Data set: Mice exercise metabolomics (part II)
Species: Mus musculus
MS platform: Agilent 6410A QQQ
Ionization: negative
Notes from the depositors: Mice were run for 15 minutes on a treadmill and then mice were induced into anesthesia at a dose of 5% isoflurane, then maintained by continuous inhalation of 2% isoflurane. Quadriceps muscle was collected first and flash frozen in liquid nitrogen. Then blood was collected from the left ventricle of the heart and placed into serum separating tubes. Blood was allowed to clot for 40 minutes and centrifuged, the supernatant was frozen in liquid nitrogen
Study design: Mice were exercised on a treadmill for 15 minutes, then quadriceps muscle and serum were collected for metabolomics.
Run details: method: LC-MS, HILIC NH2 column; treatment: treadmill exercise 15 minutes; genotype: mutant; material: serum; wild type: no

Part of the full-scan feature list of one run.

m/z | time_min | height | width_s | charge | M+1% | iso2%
325.024 | 23.94 | 9.7e2 | 75 | - | - | -
249.044 | 23.96 | 1.6e3 | 10 | - | - | -
310.907 | 23.97 | 2.0e3 | 43 | - | - | -
248.980 | 23.97 | 1.2e3 | 13 | - | - | -
285.104 | 23.97 | 1.1e3 | 23 | - | - | -
880.024 | 23.97 | 8.3e2 | 58 | - | - | -
372.975 | 24.01 | 1.1e3 | 66 | - | - | -
186.978 | 24.02 | 8.8e2 | 18 | - | - | -
261.060 | 24.04 | 1.0e3 | 4 | - | - | -
283.270 | 24.06 | 1.6e3 | 33 | - | - | -
249.041 | 24.06 | 1.5e3 | 23 | - | - | -
338.902 | 24.06 | 1.5e3 | 14 | - | - | -
160.848 | 24.06 | 1.2e3 | 21 | - | - | -
208.078 | 24.06 | 1.0e3 | 15 | - | - | -
398.866 | 24.06 | 9.5e2 | 37 | - | - | -
255.827 | 24.06 | 9.4e2 | 11 | - | - | -
177.048 | 24.06 | 8.7e2 | 22 | - | - | -
230.921 | 24.07 | 9.9e2 | 27 | - | - | -
260.925 | 24.09 | 1.4e3 | 13 | - | - | -
313.910 | 24.09 | 1.2e3 | 26 | - | - | -
380.912 | 24.09 | 9.8e2 | 41 | - | - | -
234.928 | 24.11 | 3.2e3 | 16 | - | - | -
352.863 | 24.11 | 8.8e2 | 25 | - | - | -
255.239 | 24.12 | 3.1e3 | 24 | - | - | -
487.283 | 24.12 | 8.6e2 | 26 | - | - | -
214.922 | 24.14 | 1.6e3 | 22 | - | - | -
162.847 | 24.14 | 1.1e3 | 16 | - | - | -
257.932 | 24.17 | 1.9e3 | 16 | - | - | -
194.913 | 24.17 | 1.5e3 | 10 | - | - | -
162.842 | 24.17 | 9.7e2 | 19 | - | - | -
156.952 | 24.19 | 1.3e3 | 13 | - | - | -
310.904 | 24.22 | 1.8e3 | 18 | - | - | -
306.084 | 24.22 | 1.5e3 | 19 | - | - | -
248.976 | 24.22 | 1.2e3 | 23 | - | - | -
414.881 | 24.22 | 9.6e2 | 6 | - | - | -
289.913 | 24.22 | 9.5e2 | 25 | - | - | -
329.929 | 24.22 | 9.4e2 | 31 | - | - | -
248.982 | 24.24 | 1.1e3 | 17 | - | - | -
370.872 | 24.24 | 1.1e3 | 43 | - | - | -
157.129 | 24.24 | 1.1e3 | 16 | - | - | -
274.889 | 24.24 | 1.0e3 | 9 | - | - | -
261.064 | 24.24 | 1.0e3 | 17 | - | - | -
290.909 | 24.24 | 9.0e2 | 11 | - | - | -
396.869 | 24.26 | 3.4e3 | 64 | - | - | -
174.961 | 24.26 | 2.8e3 | 30 | - | - | -
173.960 | 24.27 | 2.4e3 | 14 | - | - | -
272.889 | 24.27 | 1.5e3 | 68 | - | - | -
297.826 | 24.27 | 1.4e3 | 14 | - | - | -
276.938 | 24.27 | 1.2e3 | 25 | - | - | -
314.914 | 24.29 | 2.1e3 | 23 | - | - | -
197.815 | 24.29 | 1.4e3 | 17 | - | - | -
311.918 | 24.29 | 1.3e3 | 8 | - | - | -
442.873 | 24.29 | 9.6e2 | 54 | - | - | -
331.920 | 24.29 | 8.1e2 | 6 | - | - | -
247.045 | 24.31 | 3.8e3 | 17 | - | - | -
233.928 | 24.31 | 3.2e3 | 63 | - | - | -
332.920 | 24.31 | 1.5e3 | 23 | - | - | -
234.926 | 24.32 | 3.1e3 | 13 | - | - | -
257.928 | 24.32 | 2.0e3 | 10 | - | - | -
261.059 | 24.32 | 1.2e3 | 9 | - | - | -
255.242 | 24.34 | 2.7e3 | 10 | - | - | -
136.939 | 24.36 | 3.6e3 | 13 | - | - | -
335.904 | 24.36 | 1.8e3 | 11 | - | - | -
233.933 | 24.37 | 3.1e3 | 20 | - | - | -
214.918 | 24.37 | 1.7e3 | 13 | - | - | -
176.048 | 24.37 | 1.5e3 | 13 | - | - | -
195.817 | 24.37 | 1.3e3 | 23 | - | - | -
518.853 | 24.37 | 1.1e3 | 69 | - | - | -
174.958 | 24.39 | 2.5e3 | 14 | - | - | -
155.951 | 24.39 | 1.4e3 | 25 | - | - | -
260.923 | 24.39 | 1.1e3 | 16 | - | - | -
199.810 | 24.39 | 8.5e2 | 36 | - | - | -
338.897 | 24.41 | 1.4e3 | 14 | - | - | -
274.886 | 24.41 | 1.2e3 | 52 | - | - | -
364.895 | 24.42 | 2.5e3 | 52 | - | - | -
396.873 | 24.47 | 3.5e3 | 6 | - | - | -
136.945 | 24.47 | 2.8e3 | 6 | - | - | -
310.910 | 24.47 | 1.9e3 | 22 | - | - | -
474.848 | 24.47 | 1.7e3 | 22 | - | - | -
197.817 | 24.47 | 1.5e3 | 17 | - | - | -
249.046 | 24.49 | 1.7e3 | 19 | - | - | -
261.067 | 24.49 | 1.1e3 | 7 | - | - | -
257.826 | 24.49 | 9.8e2 | 29 | - | - | -
255.833 | 24.49 | 8.7e2 | 9 | - | - | -
335.907 | 24.51 | 2.2e3 | 79 | - | - | -
287.921 | 24.51 | 1.8e3 | 17 | - | - | -
306.079 | 24.51 | 1.7e3 | 19 | - | - | -
366.895 | 24.51 | 1.3e3 | 8 | - | - | -
196.910 | 24.51 | 1.2e3 | 13 | - | - | -
116.971 | 24.51 | 1.0e3 | 13 | - | - | -
186.978 | 24.51 | 9.2e2 | 9 | - | - | -
160.849 | 24.51 | 8.8e2 | 5 | - | - | -
272.893 | 24.52 | 1.7e3 | 20 | - | - | -
136.941 | 24.56 | 3.5e3 | 6 | - | - | -
314.909 | 24.56 | 1.9e3 | 6 | - | - | -
332.919 | 24.56 | 1.8e3 | 18 | - | - | -
311.914 | 24.56 | 1.7e3 | 43 | - | - | -
214.923 | 24.56 | 1.4e3 | 13 | - | - | -
285.105 | 24.56 | 1.1e3 | 13 | - | - | -
329.929 | 24.56 | 9.6e2 | 11 | - | - | -
162.845 | 24.56 | 9.3e2 | 9 | - | - | -
257.929 | 24.57 | 1.9e3 | 7 | - | - | -
259.927 | 24.57 | 1.7e3 | 11 | - | - | -
197.811 | 24.57 | 1.4e3 | 22 | - | - | -
230.920 | 24.57 | 9.4e2 | 6 | - | - | -
234.926 | 24.59 | 2.7e3 | 6 | - | - | -
195.819 | 24.61 | 1.1e3 | 17 | - | - | -
233.929 | 24.62 | 3.2e3 | 6 | - | - | -
283.270 | 24.62 | 1.7e3 | 46 | - | - | -
534.814 | 24.62 | 8.5e2 | 39 | - | - | -
440.877 | 24.64 | 1.8e3 | 89 | - | - | -
248.985 | 24.66 | 1.1e3 | 9 | - | - | -
191.028 | 24.66 | 8.8e2 | 5 | - | - | -
193.062 | 24.66 | 8.6e2 | 5 | - | - | -
136.945 | 24.67 | 3.4e3 | 5 | - | - | -
292.901 | 24.67 | 2.7e3 | 6 | - | - | -
255.243 | 24.67 | 2.6e3 | 6 | - | - | -
397.870 | 24.67 | 1.3e3 | 79 | - | - | -
289.916 | 24.67 | 8.2e2 | 6 | - | - | -
314.915 | 24.69 | 2.0e3 | 6 | - | - | -
337.907 | 24.69 | 1.9e3 | 6 | - | - | -
155.956 | 24.69 | 1.4e3 | 17 | - | - | -
156.952 | 24.69 | 1.3e3 | 13 | - | - | -
274.890 | 24.69 | 1.1e3 | 4 | - | - | -
260.929 | 24.69 | 1.0e3 | 17 | - | - | -
194.914 | 24.69 | 1.0e3 | 5 | - | - | -
331.925 | 24.71 | 9.0e2 | 13 | - | - | -
293.896 | 24.71 | 8.0e2 | 25 | - | - | -
380.908 | 24.72 | 1.0e3 | 19 | - | - | -
414.877 | 24.72 | 8.9e2 | 18 | - | - | -
174.957 | 24.74 | 2.5e3 | 7 | - | - | -
332.922 | 24.74 | 1.5e3 | 34 | - | - | -
162.844 | 24.74 | 1.3e3 | 36 | - | - | -
396.869 | 24.77 | 3.5e3 | 130 | - | - | -
247.045 | 24.77 | 3.5e3 | 7 | - | - | -
156.951 | 24.77 | 1.4e3 | 24 | - | - | -
193.058 | 24.77 | 9.9e2 | 10 | - | - | -
196.908 | 24.79 | 1.3e3 | 7 | - | - | -
208.076 | 24.79 | 1.2e3 | 45 | - | - | -
285.105 | 24.81 | 1.1e3 | 4 | - | - | -
398.869 | 24.81 | 9.9e2 | 65 | - | - | -
474.845 | 24.82 | 1.7e3 | 61 | - | - | -
198.961 | 24.82 | 9.1e2 | 7 | - | - | -
364.893 | 24.84 | 2.9e3 | 81 | 1 | 20 | -
253.024 | 24.84 | 8.7e2 | 20 | - | - | -
257.931 | 24.86 | 2.4e3 | 25 | - | - | -
191.026 | 24.86 | 1.3e3 | 10 | - | - | -
248.978 | 24.87 | 1.2e3 | 25 | - | - | -
414.882 | 24.87 | 9.9e2 | 7 | - | - | -
211.939 | 24.89 | 9.2e2 | 21 | - | - | -
230.925 | 24.89 | 8.9e2 | 7 | - | - | -
259.929 | 24.91 | 1.7e3 | 8 | - | - | -
195.817 | 24.91 | 1.2e3 | 25 | - | - | -
289.914 | 24.91 | 9.6e2 | 11 | - | - | -
487.288 | 24.91 | 8.2e2 | 37 | - | - | -
214.919 | 24.92 | 2.0e3 | 20 | - | - | -
157.129 | 24.92 | 1.2e3 | 16 | - | - | -
249.042 | 24.94 | 1.8e3 | 70 | - | - | -
330.922 | 24.96 | 3.3e3 | 62 | 1 | 30 | -
255.825 | 24.96 | 1.0e3 | 17 | - | - | -
325.023 | 24.96 | 9.3e2 | 37 | - | - | -
219.851 | 24.96 | 8.7e2 | 25 | - | - | -
255.238 | 24.99 | 2.8e3 | 36 | - | - | -
440.880 | 24.99 | 1.6e3 | 6 | - | - | -
274.887 | 24.99 | 1.2e3 | 29 | - | - | -
335.910 | 25.01 | 1.9e3 | 20 | - | - | -
209.939 | 25.01 | 1.7e3 | 47 | - | - | -
248.981 | 25.04 | 1.1e3 | 12 | - | - | -
370.874 | 25.04 | 8.9e2 | 26 | - | - | -
276.939 | 25.06 | 1.2e3 | 19 | - | - | -
191.027 | 25.06 | 9.8e2 | 10 | - | - | -
261.065 | 25.07 | 1.3e3 | 5 | - | - | -
198.961 | 25.07 | 9.7e2 | 8 | - | - | -
255.830 | 25.07 | 8.9e2 | 16 | - | - | -
331.927 | 25.07 | 8.8e2 | 5 | - | - | -
366.892 | 25.09 | 1.3e3 | 28 | - | - | -
290.914 | 25.09 | 1.0e3 | 10 | - | - | -
176.051 | 25.11 | 1.7e3 | 39 | - | - | -
194.913 | 25.11 | 1.1e3 | 15 | - | - | -
293.899 | 25.11 | 9.3e2 | 9 | - | - | -
196.909 | 25.12 | 1.4e3 | 33 | - | - | -
534.813 | 25.12 | 9.8e2 | 90 | - | - | -
194.942 | 25.14 | 1.1e3 | 7 | - | - | -
173.962 | 25.16 | 3.1e3 | 49 | - | - | -
313.916 | 25.16 | 1.6e3 | 20 | - | - | -
116.968 | 25.16 | 1.1e3 | 42 | - | - | -
414.880 | 25.16 | 1.0e3 | 68 | - | - | -
186.978 | 25.16 | 9.5e2 | 36 | - | - | -
372.973 | 25.16 | 9.3e2 | 21 | - | - | -
292.896 | 25.17 | 3.1e3 | 48 | - | - | -
397.867 | 25.17 | 1.2e3 | 26 | - | - | -
197.812 | 25.21 | 1.4e3 | 36 | - | - | -
156.949 | 25.21 | 1.3e3 | 28 | - | - | -
193.058 | 25.22 | 1.0e3 | 24 | - | - | -
335.904 | 25.24 | 1.8e3 | 11 | - | - | -
518.849 | 25.24 | 9.7e2 | 16 | - | - | -
119.033 | 25.26 | 1.7e3 | 10 | - | - | -
283.267 | 25.26 | 1.4e3 | 15 | - | - | -
475.845 | 25.26 | 8.2e2 | 76 | - | - | -
260.924 | 25.27 | 1.4e3 | 33 | - | - | -
313.911 | 25.27 | 1.4e3 | 40 | - | - | -
157.126 | 25.27 | 1.2e3 | 29 | - | - | -
370.872 | 25.27 | 1.0e3 | 54 | - | - | -
287.917 | 25.29 | 1.9e3 | 35 | - | - | -
255.825 | 25.29 | 9.6e2 | 6 | - | - | -
439.877 | 25.29 | 9.4e2 | 13 | - | - | -
176.049 | 25.31 | 1.9e3 | 53 | - | - | -
259.922 | 25.31 | 1.6e3 | 9 | - | - | -
285.103 | 25.31 | 1.1e3 | 42 | - | - | -
234.927 | 25.32 | 3.0e3 | 45 | - | - | -
337.903 | 25.32 | 2.0e3 | 48 | - | - | -
214.919 | 25.32 | 1.8e3 | 24 | - | - | -
272.888 | 25.32 | 1.5e3 | 29 | - | - | -
276.936 | 25.32 | 1.3e3 | 12 | - | - | -
257.822 | 25.32 | 9.5e2 | 32 | - | - | -
318.890 | 25.32 | 8.1e2 | 35 | - | - | -
230.919 | 25.34 | 9.6e2 | 28 | - | - | -
211.934 | 25.34 | 9.2e2 | 25 | - | - | -
255.235 | 25.36 | 2.9e3 | 22 | - | - | -
331.922 | 25.36 | 1.3e3 | 22 | - | - | -
274.883 | 25.36 | 1.1e3 | 20 | - | - | -
230.923 | 25.37 | 1.2e3 | 10 | - | - | -
260.927 | 25.39 | 1.2e3 | 33 | - | - | -
255.827 | 25.39 | 1.1e3 | 12 | - | - | -
155.949 | 25.41 | 1.7e3 | 18 | - | - | -
283.270 | 25.41 | 1.4e3 | 12 | - | - | -
276.935 | 25.41 | 1.2e3 | 14 | - | - | -
115.079 | 25.41 | 9.4e2 | 18 | - | - | -
191.021 | 25.42 | 1.4e3 | 13 | - | - | -
233.931 | 25.44 | 2.8e3 | 9 | - | - | -
474.849 | 25.44 | 1.7e3 | 6 | - | - | -
299.822 | 25.44 | 1.1e3 | 22 | - | - | -
380.909 | 25.44 | 8.5e2 | 29 | - | - | -
442.869 | 25.44 | 8.1e2 | 11 | - | - | -
332.918 | 25.46 | 1.9e3 | 29 | - | - | -
255.240 | 25.47 | 2.9e3 | 9 | - | - | -
292.897 | 25.47 | 2.7e3 | 9 | - | - | -
198.958 | 25.47 | 1.2e3 | 32 | - | - | -
116.965 | 25.47 | 9.0e2 | 16 | - | - | -
155.952 | 25.52 | 1.7e3 | 67 | - | - | -
162.843 | 25.52 | 1.1e3 | 11 | - | - | -
364.898 | 25.54 | 2.1e3 | 8 | - | - | -
191.027 | 25.54 | 9.6e2 | 20 | - | - | -
259.923 | 25.56 | 1.7e3 | 7 | - | - | -
186.975 | 25.57 | 1.3e3 | 20 | - | - | -
372.977 | 25.61 | 8.6e2 | 43 | - | - | -
233.932 | 25.62 | 3.5e3 | 12 | - | - | -
260.922 | 25.62 | 1.1e3 | 16 | - | - | -
310.909 | 25.64 | 2.2e3 | 9 | - | - | -
287.918 | 25.64 | 2.1e3 | 41 | - | - | -
306.082 | 25.64 | 1.3e3 | 51 | - | - | -
285.104 | 25.64 | 1.2e3 | 20 | - | - | -
518.853 | 25.64 | 1.1e3 | 33 | - | - | -
160.848 | 25.64 | 1.0e3 | 7 | - | - | -
194.907 | 25.64 | 9.4e2 | 9 | - | - | -
209.068 | 25.64 | 8.3e2 | 13 | - | - | -
255.240 | 25.67 | 2.6e3 | 14 | - | - | -
156.951 | 25.67 | 1.4e3 | 26 | - | - | -
230.922 | 25.67 | 1.2e3 | 29 | - | - | -
283.269 | 25.67 | 1.2e3 | 17 | - | - | -
194.943 | 25.67 | 1.1e3 | 6 | - | - | -
290.909 | 25.67 | 8.5e2 | 24 | - | - | -
335.907 | 25.69 | 2.1e3 | 67 | - | - | -
259.926 | 25.69 | 1.9e3 | 14 | - | - | -
209.938 | 25.69 | 1.4e3 | 8 | - | - | -
313.915 | 25.69 | 1.4e3 | 22 | - | - | -
276.939 | 25.69 | 1.2e3 | 13 | - | - | -
338.901 | 25.71 | 1.6e3 | 105 | - | - | -
257.826 | 25.71 | 1.2e3 | 5 | - | - | -
442.875 | 25.71 | 8.8e2 | 20 | - | - | -
380.909 | 25.72 | 9.5e2 | 17 | - | - | -
366.896 | 25.74 | 1.1e3 | 18 | - | - | -
263.059 | 25.74 | 8.9e2 | 13 | - | - | -
116.969 | 25.74 | 8.8e2 | 20 | - | - | -
191.024 | 25.76 | 1.0e3 | 15 | - | - | -
136.942 | 25.77 | 3.6e3 | 28 | - | - | -
162.845 | 25.77 | 1.0e3 | 34 | - | - | -
299.824 | 25.77 | 9.9e2 | 19 | - | - | -
193.061 | 25.79 | 1.1e3 | 17 | - | - | -
174.960 | 25.81 | 3.0e3 | 44 | - | - | -
292.896 | 25.81 | 2.8e3 | 20 | - | - | -
196.911 | 25.81 | 1.3e3 | 30 | - | - | -
248.979 | 25.82 | 1.4e3 | 17 | - | - | -
487.286 | 25.82 | 8.4e2 | 30 | - | - | -
173.963 | 25.84 | 2.7e3 | 16 | - | - | -
197.815 | 25.84 | 1.5e3 | 9 | - | - | -
211.939 | 25.84 | 9.1e2 | 22 | - | - | -
261.061 | 25.86 | 1.4e3 | 48 | - | - | -
330.924 | 25.87 | 3.4e3 | 25 | - | - | -
249.044 | 25.87 | 1.9e3 | 5 | - | - | -
332.919 | 25.87 | 1.6e3 | 23 | - | - | -
191.022 | 25.87 | 9.5e2 | 4 | - | - | -
257.823 | 25.89 | 9.8e2 | 18 | - | - | -
398.869 | 25.89 | 9.2e2 | 27 | - | - | -
233.928 | 25.91 | 3.6e3 | 72 | - | - | -
257.930 | 25.91 | 2.7e3 | 31 | - | - | -
195.814 | 25.91 | 1.4e3 | 51 | - | - | -
313.910 | 25.92 | 1.2e3 | 13 | - | - | -
194.910 | 25.92 | 9.7e2 | 24 | - | - | -
234.927 | 25.96 | 3.1e3 | 29 | 1 | 13 | -
196.909 | 25.96 | 1.4e3 | 16 | - | - | -
880.022 | 25.96 | 8.2e2 | 76 | - | - | -
193.061 | 25.97 | 1.0e3 | 10 | - | - | -
198.958 | 25.97 | 9.4e2 | 27 | - | - | -
259.925 | 25.99 | 1.7e3 | 11 | - | - | -
297.827 | 25.99 | 1.3e3 | 27 | - | - | -
314.909 | 26.01 | 2.6e3 | 81 | - | - | -
329.927 | 26.01 | 9.3e2 | 86 | - | - | -
157.127 | 26.02 | 1.1e3 | 30 | - | - | -
233.927 | 26.04 | 2.9e3 | 5 | - | - | -
310.907 | 26.04 | 2.1e3 | 13 | - | - | -
306.082 | 26.04 | 1.1e3 | 19 | - | - | -
276.939 | 26.06 | 1.3e3 | 11 | - | - | -
397.866 | 26.06 | 1.1e3 | 10 | - | - | -
395.875 | 26.06 | 9.8e2 | 19 | - | - | -
208.078 | 26.06 | 9.7e2 | 15 | - | - | -
292.898 | 26.09 | 2.7e3 | 19 | - | - | -
337.904 | 26.09 | 2.3e3 | 34 | - | - | -
209.941 | 26.09 | 1.7e3 | 29 | - | - | -
116.968 | 26.09 | 1.2e3 | 21 | - | - | -
366.890 | 26.11 | 1.4e3 | 64 | - | - | -
194.942 | 26.11 | 1.1e3 | 15 | - | - | -
314.916 | 26.12 | 2.1e3 | 8 | - | - | -
259.928 | 26.12 | 1.4e3 | 7 | - | - | -
195.817 | 26.12 | 9.9e2 | 4 | - | - | -
255.830 | 26.12 | 9.4e2 | 9 | - | - | -
257.829 | 26.12 | 9.2e2 | 24 | - | - | -
398.865 | 26.14 | 9.1e2 | 26 | - | - | -
331.928 | 26.16 | 1.0e3 | 10 | - | - | -
197.817 | 26.17 | 1.2e3 | 16 | - | - | -
152.949 | 26.17 | 8.6e2 | 9 | - | - | -
214.919 | 26.19 | 1.7e3 | 13 | - | - | -
195.813 | 26.21 | 1.4e3 | 9 | - | - | -
283.270 | 26.21 | 1.3e3 | 17 | - | - | -
186.977 | 26.21 | 1.1e3 | 17 | - | - | -
380.909 | 26.21 | 9.1e2 | 9 | - | - | -
285.108 | 26.22 | 1.1e3 | 19 | - | - | -
260.921 | 26.24 | 1.2e3 | 9 | - | - | -
311.913 | 26.26 | 1.8e3 | 51 | - | - | -
196.907 | 26.26 | 1.1e3 | 22 | - | - | -
364.898 | 26.27 | 2.3e3 | 17 | - | - | -
176.048 | 26.27 | 1.9e3 | 26 | - | - | -
289.915 | 26.27 | 9.8e2 | 38 | - | - | -
414.882 | 26.27 | 8.7e2 | 15 | - | - | -
338.901 | 26.29 | 1.4e3 | 33 | - | - | -
364.892 | 26.31 | 2.4e3 | 26 | - | - | -
331.922 | 26.31 | 1.3e3 | 30 | - | - | -
156.950 | 26.31 | 1.2e3 | 20 | - | - | -
313.917 | 26.32 | 1.4e3 | 16 | - | - | -
518.853 | 26.34 | 1.0e3 | 41 | - | - | -
440.876 | 26.39 | 1.9e3 | 97 | - | - | -
162.842 | 26.39 | 1.2e3 | 23 | - | - | -
395.872 | 26.41 | 1.0e3 | 24 | - | - | -
335.904 | 26.42 | 2.2e3 | 23 | - | - | -
274.888 | 26.42 | 1.1e3 | 18 | - | - | -
331.925 | 26.42 | 1.1e3 | 17 | - | - | -
518.857 | 26.42 | 9.6e2 | 17 | - | - | -
440.881 | 26.44 | 1.7e3 | 14 | - | - | -
234.926 | 26.46 | 3.4e3 | 22 | - | - | -
156.947 | 26.46 | 1.4e3 | 10 | - | - | -
439.880 | 26.46 | 9.3e2 | 67 | - | - | -
442.872 | 26.46 | 8.1e2 | 23 | - | - | -
396.874 | 26.47 | 3.0e3 | 20 | - | - | -
332.922 | 26.47 | 2.0e3 | 25 | - | - | -
337.904 | 26.47 | 1.7e3 | 25 | - | - | -
209.938 | 26.47 | 1.7e3 | 19 | - | - | -
260.927 | 26.49 | 1.7e3 | 18 | - | - | -
299.824 | 26.49 | 9.4e2 | 29 | - | - | -
257.928 | 26.51 | 2.6e3 | 23 | - | - | -
310.905 | 26.51 | 2.3e3 | 37 | - | - | -
397.871 | 26.51 | 1.1e3 | 54 | - | - | -
329.928 | 26.51 | 8.9e2 | 17 | - | - | -
318.892 | 26.52 | 8.8e2 | 23 | - | - | -
474.851 | 26.54 | 9.8e2 | 11 | - | - | -
255.826 | 26.56 | 1.7e3 | 26 | - | - | -
272.889 | 26.56 | 1.2e3 | 17 | - | - | -
219.848 | 26.56 | 1.1e3 | 10 | - | - | -
980.283 | 26.56 | 9.1e2 | 7 | - | - | -
177.046 | 26.56 | 8.2e2 | 14 | - | - | -
230.922 | 26.56 | 8.1e2 | 17 | - | - | -
259.928 | 26.57 | 1.9e3 | 21 | - | - | -
289.913 | 26.57 | 8.9e2 | 18 | - | - | -
338.903 | 26.59 | 1.2e3 | 22 | - | - | -
248.055 | 26.59 | 1.1e3 | 11 | - | - | -
274.892 | 26.59 | 9.0e2 | 23 | - | - | -
440.877 | 26.61 | 1.3e3 | 17 | 1 | 43 | -
116.969 | 26.61 | 1.1e3 | 19 | - | - | -
192.074 | 26.61 | 8.3e2 | 6 | - | - | -
209.072 | 26.62 | 9.4e2 | 27 | - | - | -
155.954 | 26.64 | 1.8e3 | 15 | - | - | -
335.909 | 26.64 | 1.6e3 | 13 | - | - | -
329.931 | 26.64 | 8.6e2 | 17 | - | - | -
233.929 | 26.66 | 3.6e3 | 37 | - | - | -
173.962 | 26.66 | 3.5e3 | 22 | - | - | -
119.035 | 26.66 | 2.1e3 | 87 | - | - | -
199.814 | 26.67 | 1.0e3 | 8 | - | - | -
297.829 | 26.69 | 1.7e3 | 15 | - | - | -
261.064 | 26.69 | 1.7e3 | 9 | - | - | -
290.909 | 26.69 | 9.0e2 | 20 | - | - | -
292.899 | 26.71 | 2.7e3 | 45 | - | - | -
